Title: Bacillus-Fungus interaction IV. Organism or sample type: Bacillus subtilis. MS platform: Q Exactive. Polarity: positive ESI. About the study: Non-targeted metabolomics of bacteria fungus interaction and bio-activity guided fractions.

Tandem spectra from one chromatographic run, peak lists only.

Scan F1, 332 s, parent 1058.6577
strong (>30%): 1058.6699
medium (5-30%): 320.2306 391.2697 463.2545 481.2645 594.3414 671.4694 707.4304 742.5070 814.4908
weak (<5%): 148.0818 210.8500 267.1689 299.2582 832.4997

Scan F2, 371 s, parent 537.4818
strong (>30%): 81.0703 95.0855 109.1012 282.2796 537.4866
medium (5-30%): 83.0858 85.1013 97.1014 111.1169 123.1169 137.1325 281.2978 299.3068 332.2572
weak (<5%): 169.8222

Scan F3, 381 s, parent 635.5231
strong (>30%): 635.5227
medium (5-30%): 299.2582 337.2721
weak (<5%): 86.0028 141.1751 212.8012 271.8332 333.0249 339.1909 339.2351 544.2250

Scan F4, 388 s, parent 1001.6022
strong (>30%): 1001.6011
medium (5-30%): 91.9070 127.0391 165.0677 351.2106 447.1080 745.3676 759.3756

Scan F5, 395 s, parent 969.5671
strong (>30%): 901.5877
medium (5-30%): 85.0283 419.2180 645.3461 659.3613 763.1432
weak (<5%): 81.0708 152.0901

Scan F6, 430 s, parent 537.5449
strong (>30%): 281.2957 282.2795
medium (5-30%): 299.3062 537.5402

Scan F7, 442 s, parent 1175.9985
strong (>30%): 607.4911
medium (5-30%): 299.2572 309.2410
